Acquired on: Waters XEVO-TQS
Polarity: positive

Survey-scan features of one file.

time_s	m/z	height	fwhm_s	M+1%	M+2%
6	687.203	1.3e7	20	-	-
10	370.924	1.2e7	11	-	-
12	612.441	1.3e7	5	-	-
15	268.498	1.5e7	26	-	-
15	371.244	1.3e7	12	-	-
15	393.073	1.3e7	11	-	-
15	401.907	1.2e7	15	-	-
16	488.005	1.4e7	13	-	-
16	488.197	1.3e7	9	-	-
16	326.626	1.2e7	9	-	-
17	833.586	1.3e7	14	-	-
18	326.561	1.4e7	12	-	-
18	488.325	1.3e7	11	-	-
18	488.069	1.2e7	12	-	-
22	388.720	1.3e7	7	-	-
25	570.771	1.3e7	11	-	-
26	760.939	1.5e7	15	-	-
26	833.522	1.5e7	21	-	-
26	371.116	1.3e7	16	-	-
27	370.988	1.3e7	17	-	-
27	348.775	1.3e7	10	-	-
27	415.094	1.3e7	16	-	-
27	488.389	1.2e7	14	-	-
28	833.970	1.3e7	8	-	-
28	834.098	1.2e7	8	-	-
29	402.483	1.4e7	23	-	-
31	612.441	1.2e7	14	-	-
32	569.939	1.3e7	14	-	-
44	402.483	1.5e7	74	-	-
44	488.261	1.4e7	12	-	-
45	687.011	1.4e7	8	-	-
45	488.517	1.4e7	14	-	-
46	760.939	1.3e7	12	-	-
47	401.971	1.3e7	8	-	-
48	393.201	1.3e7	9	-	-
48	488.453	1.3e7	17	-	-
49	349.223	1.4e7	14	-	-
50	761.003	1.4e7	54	-	-
50	834.034	1.3e7	7	-	-
51	541.902	1.4e7	21	-	-
52	414.902	1.3e7	8	-	-
52	833.586	1.3e7	8	-	-
53	488.005	1.5e7	46	-	-
53	488.133	1.3e7	8	-	-
53	831.410	1.2e7	7	-	-
56	268.562	1.5e7	26	-	-
56	414.966	1.4e7	4	-	-
57	371.116	1.5e7	38	-	-
57	833.906	1.4e7	9	-	-
57	460.672	1.4e7	11	-	-
58	139.689	1.4e7	34	-	-
59	609.369	1.5e7	51	-	-
59	393.073	1.3e7	11	-	-
60	760.619	1.5e7	24	-	-
60	348.775	1.5e7	161	-	-
60	393.137	1.4e7	21	-	-
60	760.811	1.3e7	17	-	-
60	761.067	1.3e7	8	-	-
60	415.350	1.3e7	10	-	-
61	488.325	1.4e7	17	-	-
61	833.970	1.3e7	11	-	-
63	833.586	1.5e7	66	-	-
63	687.075	1.3e7	12	-	-
64	760.875	1.4e7	145	-	-
68	139.625	1.4e7	24	-	-
68	415.030	1.3e7	13	-	-
70	687.139	1.3e7	15	-	-
70	761.131	1.3e7	20	-	-
72	485.700	1.3e7	5	-	-
73	833.522	1.5e7	103	-	-
73	833.906	1.4e7	37	-	-
73	536.333	1.4e7	10	-	-
73	415.158	1.4e7	11	-	-
73	569.939	1.4e7	7	-	-
73	401.907	1.3e7	15	-	-
73	349.415	1.2e7	7	-	-
74	761.067	1.2e7	7	-	-
75	612.441	1.5e7	7	-	-
75	460.672	1.3e7	9	-	-
75	325.985	1.3e7	13	-	-
76	834.034	1.3e7	17	-	-
76	831.410	1.3e7	19	-	-
77	687.011	1.4e7	22	-	-
81	686.947	1.5e7	94	-	-
81	488.069	1.4e7	10	-	-
81	833.842	1.3e7	14	-	-
82	485.700	1.4e7	23	-	-
83	833.714	1.5e7	78	-	-
83	401.971	1.5e7	60	-	-
83	541.902	1.4e7	23	-	-
83	139.689	1.4e7	11	-	-
83	488.453	1.2e7	15	-	-
84	488.261	1.3e7	9	-	-
85	686.819	1.5e7	104	-	-
86	542.670	1.4e7	23	-	-
86	371.244	1.3e7	29	-	-
87	393.009	1.3e7	25	-	-
88	415.222	1.4e7	20	-	-
88	571.475	1.3e7	10	-	-
89	612.377	1.4e7	54	-	-
89	268.562	1.4e7	26	-	-
91	393.137	1.4e7	73	-	-
91	687.075	1.4e7	84	-	-
91	326.626	1.3e7	9	-	-
91	488.069	1.3e7	4	-	-
91	488.581	1.2e7	9	-	-
92	388.720	1.3e7	20	-	-
93	760.683	1.5e7	163	-	-
93	833.778	1.4e7	85	-	-
93	757.355	1.4e7	51	-	-
93	570.835	1.4e7	34	-	-
93	761.067	1.4e7	9	-	-
94	393.201	1.4e7	40	-	-
95	415.030	1.4e7	25	-	-
96	687.139	1.5e7	12	-	-
96	415.286	1.4e7	36	-	-
98	833.970	1.4e7	42	-	-
98	488.389	1.4e7	20	-	-
99	414.966	1.4e7	4	-	-
99	139.689	1.3e7	21	-	-
99	535.501	1.3e7	12	-	-
100	371.116	1.4e7	25	-	-
100	415.094	1.4e7	44	-	-
100	392.945	1.3e7	9	-	-
101	760.811	1.4e7	130	-	-
101	145.067	1.2e7	9	-	-
103	488.261	1.3e7	32	-	-
104	393.009	1.3e7	5	-	-
104	325.985	1.2e7	19	-	-
104	370.860	1.2e7	9	-	-
106	362.794	1.5e7	39	-	-
106	757.355	1.3e7	111	-	-
108	541.902	1.5e7	5	-	-
108	761.067	1.4e7	13	-	-
109	488.325	1.3e7	15	-	-
109	402.548	1.2e7	27	-	-
110	488.069	1.3e7	17	-	-
110	393.265	1.1e7	17	-	-
112	415.222	1.3e7	13	-	-
114	348.711	1.3e7	16	-	-
115	831.410	1.2e7	23	-	-
115	370.924	1.1e7	10	-	-
117	392.881	1.3e7	14	-	-
117	833.970	1.3e7	17	-	-
119	760.939	1.3e7	56	-	-
119	268.562	1.3e7	23	-	-
119	687.203	1.1e7	8	-	-
122	393.073	1.4e7	10	-	-
122	371.052	1.3e7	19	-	-
122	761.131	1.2e7	9	-	-
124	415.350	1.3e7	10	-	-
124	542.670	1.2e7	9	-	-
127	833.842	1.4e7	20	-	-
127	487.941	1.4e7	20	-	-
127	349.415	1.2e7	27	-	-
129	371.116	1.1e7	8	-	-
130	415.030	1.3e7	23	-	-
131	401.971	1.3e7	35	-	-
133	686.883	1.2e7	33	-	-
134	388.720	1.2e7	19	-	-
134	415.158	1.2e7	48	-	-
134	687.139	1.2e7	10	-	-
135	139.625	1.2e7	10	-	-
135	488.261	1.1e7	9	-	-
138	761.003	1.4e7	74	-	-
139	402.483	1.4e7	44	-	-
139	487.941	1.4e7	45	-	-
139	392.945	1.3e7	34	-	-
139	392.881	1.1e7	17	-	-
140	541.902	1.3e7	12	-	-
140	761.131	1.2e7	32	-	-
141	393.201	1.3e7	26	-	-
142	686.627	1.4e7	17	-	-
142	393.265	1.2e7	20	-	-
143	268.562	1.4e7	94	-	-
144	393.073	1.3e7	20	-	-
145	516.810	1.2e7	7	-	-
146	542.670	1.2e7	11	-	-
146	833.650	1.2e7	10	-	-
147	415.350	1.2e7	12	-	-
148	144.811	1.2e7	8	-	-
148	611.353	1.1e7	12	-	-
150	371.052	1.1e7	9	-	-
151	393.329	1.2e7	11	-	-
151	833.778	1.1e7	7	-	-
152	145.067	1.3e7	23	-	-
153	611.737	1.3e7	13	-	-
153	388.720	1.2e7	21	-	-
154	833.138	1.2e7	17	-	-
154	799.023	1.1e7	12	-	-
154	414.838	1.0e7	11	-	-
155	414.902	1.3e7	19	-	-
156	349.415	1.2e7	35	-	-
157	414.966	1.3e7	12	-	-
158	686.819	1.2e7	8	-	-
158	268.626	1.1e7	5	-	-
159	267.666	1.1e7	12	-	-
160	393.009	1.2e7	12	-	-
163	326.049	1.3e7	33	-	-
165	798.895	1.3e7	20	-	-
